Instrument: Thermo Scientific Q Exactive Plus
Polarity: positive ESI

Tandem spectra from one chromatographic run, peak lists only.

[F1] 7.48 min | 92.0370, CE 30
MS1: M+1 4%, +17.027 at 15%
89.002 (100), 88.042 (25)

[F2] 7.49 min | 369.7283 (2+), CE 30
221.139 (6), 219.122 (2), 199.125 (3), 182.081 (2), 177.113 (14), 175.097 (5), 147.117 (3), 133.086 (28), 131.070 (7), 113.060 (5), 103.039 (2), 102.068 (4), 101.060 (3), 97.427 (2), 91.058 (3), 89.060 (67), 88.048 (3), 87.044 (100), 81.070 (2), 80.055 (4), 73.029 (9), 59.050 (9)

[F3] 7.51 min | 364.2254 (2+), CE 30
575.784 (7), 503.311 (8), 347.201 (19), 338.697 (9), 338.195 (34), 265.162 (8), 243.152 (22), 221.139 (21), 199.125 (7), 177.112 (21), 133.086 (56), 131.070 (12), 103.076 (9), 103.039 (69), 102.068 (14), 89.060 (100), 87.044 (63), 86.097 (8), 80.055 (7), 73.029 (19), 70.606 (7), 59.050 (21)

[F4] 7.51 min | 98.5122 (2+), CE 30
195.079 (7), 131.975 (16), 116.518 (7), 113.964 (20), 104.788 (8), 98.512 (9), 96.389 (7), 96.010 (11), 87.004 (25), 81.070 (100), 79.055 (29), 72.937 (14), 71.050 (8), 70.066 (20), 55.252 (7), 55.055 (11)

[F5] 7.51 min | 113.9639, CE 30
97.427 (84), 81.529 (33), 80.812 (33), 73.770 (32), 68.427 (100), 68.424 (70), 61.229 (35), 61.181 (35), 54.375 (37)

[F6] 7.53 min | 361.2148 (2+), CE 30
401.600 (5), 221.878 (5), 177.112 (20), 164.105 (7), 155.099 (6), 133.086 (38), 131.070 (8), 124.081 (10), 113.060 (6), 102.068 (8), 89.060 (68), 87.044 (100), 86.097 (5), 80.055 (10), 73.029 (28), 70.581 (5), 59.050 (6), 58.042 (7)

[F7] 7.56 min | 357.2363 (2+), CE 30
503.307 (5), 459.281 (4), 340.712 (13), 340.210 (41), 265.165 (3), 243.152 (7), 221.139 (14), 199.125 (11), 177.112 (25), 155.099 (7), 146.094 (3), 134.089 (3), 133.086 (55), 124.081 (8), 102.068 (13), 90.063 (4), 89.060 (100), 87.044 (8), 80.055 (16), 73.065 (2), 73.029 (17), 58.042 (4)

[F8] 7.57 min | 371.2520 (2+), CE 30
696.435 (9), 680.414 (5), 679.409 (6), 373.082 (5), 356.071 (5), 355.070 (25), 285.011 (19), 221.139 (7), 177.112 (18), 147.066 (20), 133.086 (48), 129.055 (13), 111.044 (7), 103.039 (7), 101.060 (7), 97.426 (6), 91.058 (40), 89.060 (100), 87.044 (24), 73.047 (11), 73.029 (6), 68.192 (11)

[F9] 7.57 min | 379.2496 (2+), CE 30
397.105 (5), 371.228 (5), 370.736 (5), 362.724 (8), 362.223 (24), 340.712 (5), 340.208 (14), 221.139 (13), 199.126 (7), 177.112 (21), 134.089 (4), 133.086 (55), 131.070 (4), 130.086 (4), 124.081 (5), 107.071 (4), 102.068 (11), 90.064 (5), 89.060 (100), 87.044 (16), 80.055 (10), 73.029 (13)

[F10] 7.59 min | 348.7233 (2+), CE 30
503.307 (4), 459.280 (3), 340.210 (7), 243.152 (4), 221.139 (11), 199.627 (3), 199.126 (11), 177.112 (25), 164.105 (3), 155.099 (8), 146.094 (3), 134.089 (3), 133.086 (54), 124.081 (6), 107.070 (3), 102.068 (11), 90.063 (3), 89.060 (100), 87.044 (9), 80.055 (13), 73.029 (19), 58.042 (5)

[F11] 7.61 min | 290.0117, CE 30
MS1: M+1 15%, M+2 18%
290.011 (17), 287.822 (4), 285.007 (16), 267.999 (4), 266.995 (100), 248.984 (11), 223.006 (18), 220.989 (5), 204.995 (25), 177.000 (5), 161.107 (3), 126.092 (4), 63.010 (3), 56.954 (3), 54.994 (3)

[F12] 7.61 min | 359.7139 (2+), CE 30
613.337 (11), 570.319 (11), 569.315 (42), 526.291 (7), 525.288 (36), 481.262 (19), 437.237 (8), 351.200 (28), 342.215 (10), 313.108 (8), 232.130 (8), 210.117 (17), 188.103 (20), 177.112 (18), 166.090 (9), 144.077 (9), 134.089 (7), 133.086 (44), 97.426 (13), 89.060 (100), 87.044 (18), 67.839 (27)

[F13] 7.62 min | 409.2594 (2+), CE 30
771.957 (4), 392.243 (9), 391.743 (17), 383.232 (4), 272.671 (4), 250.657 (7), 228.645 (6), 221.139 (7), 219.123 (5), 177.113 (14), 175.097 (5), 133.086 (36), 131.071 (10), 124.081 (4), 113.060 (4), 102.068 (6), 89.060 (68), 88.048 (4), 87.044 (100), 80.055 (6), 73.029 (11), 59.050 (5)

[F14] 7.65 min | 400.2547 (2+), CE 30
400.260 (6), 384.236 (2), 383.228 (18), 325.189 (2), 283.176 (2), 219.123 (5), 191.092 (2), 177.113 (4), 147.065 (2), 133.086 (11), 131.070 (5), 103.039 (5), 101.060 (9), 97.428 (2), 89.060 (26), 88.048 (2), 87.044 (100), 80.055 (2), 73.029 (7), 68.194 (5), 68.190 (2), 59.050 (6)

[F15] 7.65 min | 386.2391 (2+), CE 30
370.255 (5), 369.250 (39), 369.211 (7), 360.208 (9), 338.192 (6), 253.165 (9), 243.152 (6), 221.140 (9), 199.126 (5), 195.123 (23), 177.113 (18), 175.132 (5), 147.066 (6), 133.086 (46), 117.091 (22), 103.076 (11), 103.039 (37), 102.068 (7), 89.060 (100), 87.044 (45), 73.029 (10), 59.050 (81)

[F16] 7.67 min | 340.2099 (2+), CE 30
283.176 (2), 221.139 (4), 219.066 (2), 199.125 (7), 177.112 (20), 168.108 (3), 164.105 (3), 155.099 (9), 146.094 (4), 134.090 (3), 133.086 (58), 124.081 (6), 111.073 (2), 107.070 (4), 103.039 (3), 102.068 (14), 90.063 (4), 89.060 (100), 87.044 (10), 80.055 (16), 73.029 (25), 58.042 (5)

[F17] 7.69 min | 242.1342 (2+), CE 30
310.184 (9), 282.194 (11), 278.599 (11), 260.511 (11), 194.118 (12), 182.081 (80), 164.070 (25), 160.076 (100), 159.068 (19), 147.067 (16), 146.060 (14), 126.092 (43), 109.923 (10), 101.206 (10), 97.423 (28), 83.086 (44), 68.472 (52), 55.055 (24)

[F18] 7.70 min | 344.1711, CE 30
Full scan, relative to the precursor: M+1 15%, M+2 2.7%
327.204 (73), 256.801 (69), 129.055 (100), 103.039 (71), 89.060 (94)

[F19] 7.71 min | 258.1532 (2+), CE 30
391.218 (9), 390.214 (57), 373.188 (6), 345.193 (9), 328.185 (9), 327.182 (52), 275.150 (7), 226.638 (6), 164.094 (6), 162.103 (5), 148.087 (7), 146.118 (5), 127.095 (8), 126.091 (100), 97.426 (7), 86.097 (21), 83.086 (69), 72.081 (11), 70.066 (6), 68.277 (7), 68.273 (10), 55.055 (28)

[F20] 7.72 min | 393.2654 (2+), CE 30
741.465 (4), 740.464 (10), 724.435 (5), 723.439 (14), 359.115 (14), 341.102 (10), 313.108 (14), 283.175 (4), 221.138 (5), 219.066 (5), 177.112 (14), 150.027 (5), 149.023 (7), 133.086 (49), 131.070 (5), 123.044 (4), 103.039 (12), 90.063 (5), 89.060 (100), 87.044 (29), 80.055 (4), 73.029 (7)

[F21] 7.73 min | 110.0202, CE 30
97.427 (100), 84.113 (20), 54.425 (21)

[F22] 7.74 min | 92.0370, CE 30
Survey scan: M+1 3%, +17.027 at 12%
89.002 (100), 59.931 (57), 52.019 (73)

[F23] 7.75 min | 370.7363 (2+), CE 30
547.333 (3), 503.306 (4), 362.724 (5), 362.223 (14), 265.165 (3), 243.152 (6), 221.139 (15), 199.125 (13), 177.112 (26), 155.099 (8), 146.094 (3), 133.086 (56), 131.070 (3), 124.081 (7), 102.068 (10), 90.063 (4), 89.060 (100), 87.044 (10), 80.055 (14), 73.065 (3), 73.029 (19), 58.042 (5)

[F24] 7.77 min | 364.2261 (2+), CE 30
355.712 (5), 347.200 (16), 265.165 (5), 243.152 (15), 221.139 (16), 199.126 (8), 177.112 (24), 147.066 (5), 134.090 (6), 133.086 (56), 131.071 (8), 124.081 (7), 103.076 (15), 103.039 (65), 102.068 (11), 90.063 (8), 89.060 (100), 87.044 (39), 80.055 (13), 73.029 (16), 59.050 (19), 58.042 (5)

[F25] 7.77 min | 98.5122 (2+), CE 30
131.974 (21), 113.964 (21), 97.010 (10), 96.010 (10), 90.948 (9), 88.005 (10), 87.004 (32), 81.708 (7), 81.070 (100), 79.055 (30), 77.999 (9), 72.938 (14), 71.050 (8), 70.678 (7), 70.066 (12), 61.106 (8), 57.936 (20), 55.055 (17)

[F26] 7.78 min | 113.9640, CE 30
97.427 (100), 97.420 (50), 78.590 (19), 71.122 (21), 58.245 (20), 57.065 (19)

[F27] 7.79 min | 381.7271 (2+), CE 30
657.372 (8), 614.343 (7), 613.342 (23), 570.319 (8), 569.316 (31), 526.291 (7), 525.290 (20), 481.263 (10), 373.717 (10), 373.213 (31), 364.220 (7), 232.130 (15), 210.117 (15), 188.103 (17), 177.112 (15), 166.090 (15), 144.078 (7), 133.086 (55), 90.063 (8), 89.060 (100), 87.044 (12), 68.063 (13)

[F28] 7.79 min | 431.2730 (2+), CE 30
414.260 (8), 413.754 (22), 272.671 (8), 251.665 (5), 250.658 (5), 243.152 (4), 229.653 (5), 228.644 (9), 221.139 (8), 199.125 (4), 177.112 (18), 175.097 (6), 133.086 (45), 131.070 (11), 102.068 (9), 97.425 (7), 89.060 (71), 87.044 (100), 80.055 (7), 73.066 (4), 73.029 (11), 68.170 (12)

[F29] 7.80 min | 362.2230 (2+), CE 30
283.176 (2), 221.139 (7), 199.125 (9), 177.112 (25), 168.107 (2), 164.104 (4), 155.099 (9), 146.094 (4), 134.089 (2), 133.086 (52), 131.071 (2), 124.081 (8), 111.073 (2), 107.070 (2), 102.068 (13), 90.063 (4), 89.060 (100), 87.044 (9), 80.055 (18), 73.065 (3), 73.029 (24), 58.042 (6)

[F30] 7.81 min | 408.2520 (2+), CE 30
391.227 (15), 382.221 (16), 368.721 (13), 360.209 (11), 243.152 (14), 221.139 (12), 199.126 (8), 177.113 (25), 155.099 (9), 147.066 (10), 143.081 (7), 133.086 (57), 131.071 (9), 109.057 (9), 103.076 (9), 103.039 (70), 102.067 (14), 89.060 (100), 87.044 (83), 73.029 (17), 70.066 (12), 59.050 (7)

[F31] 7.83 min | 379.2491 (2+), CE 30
547.331 (4), 503.307 (4), 371.234 (3), 370.736 (7), 362.724 (16), 362.223 (53), 265.165 (4), 243.152 (7), 221.139 (15), 199.125 (10), 177.112 (23), 155.099 (6), 134.089 (3), 133.086 (56), 124.081 (6), 102.068 (12), 90.063 (4), 89.060 (100), 87.044 (11), 80.055 (13), 73.029 (17), 58.042 (4)

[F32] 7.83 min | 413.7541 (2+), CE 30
239.148 (4), 221.139 (7), 199.126 (3), 177.112 (16), 157.087 (3), 133.086 (35), 131.070 (8), 117.091 (4), 113.060 (6), 103.039 (4), 102.068 (3), 101.060 (5), 97.427 (6), 90.063 (3), 89.060 (63), 88.048 (3), 87.044 (100), 80.055 (4), 73.066 (4), 73.029 (10), 67.788 (14), 59.050 (10)

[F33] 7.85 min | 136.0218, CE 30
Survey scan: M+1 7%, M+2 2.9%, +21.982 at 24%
136.022 (100), 119.400 (33), 116.426 (31), 97.423 (40), 89.708 (31), 55.927 (34)

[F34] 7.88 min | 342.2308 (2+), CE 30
572.097 (6), 325.203 (11), 296.183 (20), 243.654 (6), 243.152 (14), 221.139 (8), 199.125 (25), 193.050 (44), 177.112 (33), 155.100 (6), 133.086 (54), 124.081 (6), 102.067 (27), 97.424 (22), 89.060 (100), 87.044 (23), 80.055 (24), 73.029 (29), 67.841 (33), 67.837 (8), 59.050 (8), 58.042 (6)

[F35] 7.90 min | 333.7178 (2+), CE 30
315.196 (17), 287.201 (19), 281.117 (100), 269.190 (22), 263.107 (16), 205.086 (14), 199.126 (17), 187.076 (17), 177.112 (27), 155.100 (18), 145.065 (10), 133.086 (49), 133.074 (8), 133.065 (51), 124.081 (10), 107.049 (25), 102.068 (15), 98.984 (8), 89.060 (62), 87.044 (11), 80.055 (18), 73.029 (23)

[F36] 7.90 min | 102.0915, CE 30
94.825 (89), 69.368 (87), 55.808 (100), 51.526 (97)

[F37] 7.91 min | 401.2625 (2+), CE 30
591.360 (3), 547.333 (3), 393.250 (3), 392.749 (8), 384.737 (14), 384.236 (42), 265.165 (4), 243.152 (8), 221.139 (15), 199.125 (11), 177.112 (23), 155.099 (5), 146.094 (3), 133.086 (55), 124.081 (7), 102.068 (11), 90.063 (4), 89.060 (100), 87.044 (10), 80.055 (13), 73.029 (15), 58.042 (4)

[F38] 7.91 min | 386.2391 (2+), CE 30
377.726 (13), 369.714 (7), 369.212 (20), 265.165 (7), 243.151 (8), 221.139 (18), 199.125 (11), 177.112 (23), 155.099 (5), 147.065 (6), 133.086 (55), 131.070 (7), 124.081 (8), 103.075 (14), 103.039 (78), 102.068 (15), 90.063 (5), 89.060 (100), 87.044 (33), 80.055 (15), 73.029 (17), 59.050 (17)

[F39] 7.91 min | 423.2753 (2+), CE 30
414.757 (5), 406.752 (8), 406.249 (15), 392.750 (5), 384.737 (11), 384.235 (24), 243.152 (7), 221.139 (12), 207.639 (5), 199.125 (6), 177.112 (21), 134.090 (5), 133.086 (55), 124.081 (7), 103.039 (5), 102.068 (11), 90.063 (5), 89.060 (100), 87.044 (17), 80.055 (13), 73.029 (11), 68.815 (7)

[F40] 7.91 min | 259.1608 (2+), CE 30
293.186 (8), 227.645 (11), 226.138 (9), 225.135 (100), 213.134 (4), 208.109 (4), 207.124 (7), 180.114 (8), 180.100 (4), 168.102 (28), 162.102 (21), 150.092 (8), 146.118 (26), 127.095 (7), 126.091 (78), 116.071 (12), 110.071 (69), 108.081 (8), 86.097 (70), 83.086 (67), 70.066 (20), 55.055 (25)

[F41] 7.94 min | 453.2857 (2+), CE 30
771.711 (3), 436.268 (5), 435.769 (13), 427.254 (4), 426.761 (4), 294.685 (4), 250.657 (5), 228.645 (7), 221.139 (5), 206.631 (4), 177.112 (9), 175.096 (4), 134.090 (4), 133.086 (37), 131.071 (8), 113.060 (6), 103.039 (3), 102.068 (6), 89.060 (67), 87.044 (100), 80.055 (5), 73.029 (9)

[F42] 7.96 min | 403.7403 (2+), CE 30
658.373 (8), 657.368 (18), 614.342 (7), 613.341 (26), 570.319 (5), 569.317 (21), 525.289 (13), 395.728 (12), 395.226 (29), 386.243 (7), 254.143 (9), 232.129 (13), 210.117 (13), 188.104 (19), 177.113 (12), 166.090 (10), 144.077 (11), 134.089 (6), 133.086 (49), 90.063 (7), 89.060 (100), 87.044 (12)

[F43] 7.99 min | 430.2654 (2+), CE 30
421.752 (7), 413.753 (8), 413.280 (6), 404.735 (6), 404.234 (9), 382.223 (16), 243.152 (8), 221.139 (12), 199.125 (6), 177.112 (20), 155.099 (6), 147.065 (7), 133.086 (64), 131.070 (12), 103.075 (13), 103.039 (49), 102.068 (9), 89.060 (100), 88.076 (14), 87.044 (66), 80.055 (6), 73.029 (21)

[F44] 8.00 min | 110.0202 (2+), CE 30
193.254 (26), 191.651 (21), 138.954 (24), 124.415 (26), 120.149 (23), 97.424 (61), 73.261 (23), 68.352 (100), 60.066 (21), 50.124 (19)

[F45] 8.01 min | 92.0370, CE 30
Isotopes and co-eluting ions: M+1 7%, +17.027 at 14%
89.002 (100), 82.118 (24), 59.931 (25), 52.019 (85)

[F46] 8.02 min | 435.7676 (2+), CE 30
772.369 (3), 310.129 (6), 274.107 (4), 221.139 (8), 219.123 (3), 199.126 (8), 177.112 (15), 175.097 (4), 155.099 (4), 133.086 (37), 131.070 (9), 117.091 (4), 113.060 (5), 103.039 (4), 97.427 (4), 90.063 (4), 89.060 (72), 87.044 (100), 80.055 (5), 73.029 (11), 69.034 (4), 68.175 (11)

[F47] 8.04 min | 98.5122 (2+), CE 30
154.990 (8), 151.183 (7), 148.713 (8), 131.974 (16), 113.964 (19), 113.198 (7), 96.009 (7), 92.664 (7), 88.005 (8), 87.004 (36), 84.716 (7), 81.070 (100), 79.055 (32), 75.408 (8), 72.938 (15), 70.066 (12), 57.936 (16), 56.276 (7), 55.055 (17), 53.039 (9)

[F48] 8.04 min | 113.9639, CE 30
100.019 (17), 97.424 (50), 86.024 (17), 85.915 (19), 68.269 (100), 67.705 (15), 63.377 (18), 60.513 (16), 60.414 (14)

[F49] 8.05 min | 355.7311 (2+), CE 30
339.239 (8), 318.196 (12), 285.009 (7), 221.139 (25), 199.125 (16), 177.112 (36), 155.099 (15), 133.086 (61), 132.102 (11), 124.081 (12), 117.091 (9), 102.068 (21), 97.428 (8), 91.058 (8), 89.060 (100), 87.044 (11), 86.097 (9), 80.055 (23), 73.029 (32), 67.822 (25), 59.050 (25), 58.042 (8)

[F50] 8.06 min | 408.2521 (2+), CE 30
400.240 (5), 399.739 (12), 391.727 (8), 391.226 (21), 265.165 (4), 243.152 (10), 221.139 (13), 199.126 (7), 177.112 (20), 155.099 (5), 147.065 (7), 133.086 (56), 131.070 (8), 124.081 (7), 103.075 (10), 103.039 (72), 102.068 (12), 89.060 (100), 87.044 (36), 80.055 (13), 73.029 (15), 59.050 (13)

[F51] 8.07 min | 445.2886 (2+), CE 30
428.762 (5), 428.262 (13), 414.763 (15), 406.751 (10), 406.249 (23), 359.030 (7), 243.152 (9), 221.139 (21), 199.125 (6), 177.112 (23), 133.086 (57), 131.070 (7), 124.081 (5), 103.039 (8), 102.068 (10), 97.425 (8), 91.058 (12), 89.060 (100), 87.044 (25), 80.055 (11), 73.029 (19), 68.089 (10)

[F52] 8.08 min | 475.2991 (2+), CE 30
458.293 (11), 457.781 (19), 448.775 (6), 272.671 (5), 250.658 (5), 229.652 (4), 228.644 (6), 221.139 (5), 199.126 (4), 177.113 (16), 171.077 (4), 133.086 (46), 131.071 (7), 113.060 (4), 102.068 (5), 89.060 (82), 88.048 (6), 87.044 (100), 86.060 (6), 80.055 (7), 73.065 (4), 73.029 (12)

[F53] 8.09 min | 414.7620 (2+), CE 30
406.750 (4), 406.249 (8), 265.165 (3), 243.152 (7), 221.640 (2), 221.139 (15), 199.125 (10), 177.112 (25), 155.099 (6), 134.089 (3), 133.086 (54), 131.070 (3), 124.081 (5), 103.039 (3), 102.068 (10), 90.063 (3), 89.060 (100), 87.044 (12), 80.055 (13), 73.065 (3), 73.029 (16), 58.042 (4)

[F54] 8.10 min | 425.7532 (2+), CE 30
701.394 (16), 657.365 (25), 613.342 (21), 569.315 (12), 525.287 (8), 417.742 (11), 417.239 (26), 408.255 (6), 254.143 (7), 232.129 (10), 210.117 (14), 188.103 (15), 180.102 (18), 177.112 (16), 166.090 (7), 144.077 (9), 134.089 (7), 133.086 (52), 97.425 (13), 90.063 (7), 89.060 (100), 87.044 (10)

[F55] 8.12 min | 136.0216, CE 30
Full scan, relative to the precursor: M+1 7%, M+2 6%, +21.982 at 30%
136.022 (53), 97.426 (68), 97.421 (20), 91.451 (21), 79.252 (21), 73.719 (20), 68.139 (38), 68.135 (100), 64.764 (22), 63.316 (20), 52.017 (21)

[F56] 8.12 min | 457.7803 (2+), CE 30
771.754 (3), 441.229 (2), 283.174 (4), 243.153 (5), 228.645 (6), 221.138 (8), 199.125 (3), 177.112 (15), 133.086 (38), 131.070 (8), 117.091 (5), 113.060 (5), 103.039 (4), 101.060 (4), 90.063 (3), 89.060 (65), 88.076 (5), 88.048 (3), 87.044 (100), 80.055 (5), 73.065 (4), 73.029 (10)

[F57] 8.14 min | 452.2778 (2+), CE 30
452.279 (7), 443.766 (13), 435.765 (6), 435.253 (8), 434.759 (8), 426.751 (9), 426.248 (11), 404.233 (11), 265.165 (7), 243.152 (9), 221.139 (10), 177.112 (20), 147.065 (7), 133.086 (53), 131.071 (11), 103.039 (58), 102.068 (5), 89.060 (100), 87.044 (66), 80.055 (10), 73.065 (6), 73.029 (10)

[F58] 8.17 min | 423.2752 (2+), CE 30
415.262 (6), 414.762 (13), 406.750 (14), 406.249 (33), 265.165 (4), 243.152 (9), 229.652 (4), 221.139 (16), 199.125 (10), 177.112 (22), 155.099 (4), 134.089 (3), 133.086 (57), 131.070 (3), 124.081 (5), 103.039 (4), 102.068 (11), 90.063 (4), 89.060 (100), 87.044 (13), 80.055 (13), 73.029 (14)

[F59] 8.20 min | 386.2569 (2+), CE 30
369.732 (9), 369.230 (16), 340.711 (9), 340.209 (32), 261.135 (6), 243.153 (14), 221.139 (17), 199.125 (18), 193.050 (21), 177.112 (25), 155.099 (9), 146.094 (5), 133.086 (55), 124.081 (8), 102.068 (12), 97.424 (4), 89.060 (100), 87.044 (11), 80.055 (15), 73.029 (21), 68.370 (9), 59.050 (8)

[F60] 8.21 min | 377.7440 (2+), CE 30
503.307 (4), 340.211 (7), 265.163 (4), 243.152 (9), 221.139 (15), 199.125 (19), 177.113 (30), 155.099 (12), 146.094 (5), 133.086 (56), 131.070 (4), 124.081 (11), 102.068 (15), 97.427 (4), 90.064 (4), 89.060 (100), 87.044 (15), 80.055 (20), 73.029 (28), 68.585 (8), 59.050 (6), 58.042 (4)
